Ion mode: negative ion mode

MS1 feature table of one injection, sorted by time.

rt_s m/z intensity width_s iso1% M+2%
834 353.204 9.1e0 15 - -
834 178.840 9.0e0 11 - -
835 261.819 4.1e0 12 - -
836 159.894 2.3e1 50 - -
836 381.226 5.1e0 8 - -
837 167.874 8.1e0 11 - -
837 243.857 5.4e0 9 - -
838 311.170 9.7e0 9 - -
839 164.896 2.0e1 16 - -
839 145.971 5.1e0 5 - -
840 485.279 2.0e1 12 - -
840 164.891 1.4e1 16 - -
840 325.190 5.1e0 14 - -
841 429.286 8.1e0 7 - -
841 144.924 7.1e0 12 - -
841 176.896 3.0e0 11 - -
842 198.894 9.1e0 11 - -
842 125.931 8.1e0 12 - -
844 156.898 1.4e1 10 - -
845 159.895 1.8e1 7 - -
845 174.865 1.7e1 34 - -
845 178.848 1.5e1 10 - -
845 293.181 7.1e0 9 - -
847 101.935 8.1e0 14 - -
848 293.181 7.1e0 9 - -
850 159.891 2.2e1 16 - -
850 926.254 5.1e0 13 - -
851 174.859 1.0e1 21 - -
852 485.284 1.8e1 6 - -
852 101.968 6.1e0 11 - -
852 137.004 5.1e0 9 - -
854 143.899 1.2e1 22 - -
854 148.904 7.1e0 8 - -
854 715.178 4.1e0 8 - -
855 137.009 6.0e0 10 - -
856 161.888 1.8e1 10 - -
856 113.924 8.0e0 10 - -
856 297.808 4.1e0 8 - -
857 169.875 7.3e0 7 - -
857 186.937 6.1e0 11 - -
858 140.897 1.0e1 9 - -
860 167.880 1.2e1 5 - -
860 271.231 9.1e0 6 - -
860 143.905 8.1e0 11 - -
860 246.859 6.0e0 11 - -
861 160.894 2.3e1 16 - -
861 240.865 1.2e1 10 - -
862 101.934 1.1e1 8 - -
862 198.901 1.1e1 12 - -
862 177.862 5.1e0 12 - -
862 270.861 5.1e0 8 - -
863 123.904 6.1e0 11 - -
864 325.180 9.1e0 6 - -
864 125.931 9.1e0 18 - -
866 198.896 1.4e1 13 - -
868 118.930 1.3e1 5 - -
868 199.850 7.1e0 5 - -
868 123.899 5.1e0 7 - -
869 146.899 2.1e1 5 - -
870 112.987 2.0e1 36 - -
870 178.846 1.5e1 11 - -
870 353.207 1.4e1 4 - -
870 125.928 8.6e0 12 - -
871 169.882 1.1e1 10 - -
871 160.938 4.1e0 13 - -
871 593.159 4.1e0 8 - -
872 656.432 1.2e1 7 - -
872 102.936 8.1e0 8 - -
873 713.169 1.5e1 11 - -
873 202.887 3.0e0 5 - -
873 132.923 3.0e0 13 - -
874 265.147 8.1e0 7 - -
874 299.265 5.1e0 11 - -
874 264.814 4.1e0 12 - -
875 118.925 1.4e1 8 - -
875 123.906 7.1e0 11 - -
875 127.933 3.0e0 11 - -
876 176.853 1.3e1 10 - -
876 113.931 8.1e0 6 - -
877 129.938 7.1e0 6 - -
877 199.892 4.1e0 6 - -
878 125.902 7.2e0 17 - -
879 156.897 2.2e1 14 - -
879 161.891 1.6e1 7 - -
879 140.896 8.1e0 7 - -
881 168.987 3.0e0 7 - -
881 132.923 3.0e0 13 - -
883 198.902 1.3e1 8 - -
883 145.898 6.1e0 6 - -
886 637.158 1.2e1 5 - -
886 136.890 1.0e1 9 - -
887 146.899 1.4e1 12 - -
887 160.933 9.6e0 12 - -
888 158.893 2.2e1 5 - -
888 122.969 1.6e1 12 - -
888 174.865 1.0e1 7 - -
888 181.896 7.1e0 8 - -
890 198.896 1.2e1 19 - -
892 134.893 2.6e1 16 - -
892 125.931 1.3e1 17 - -
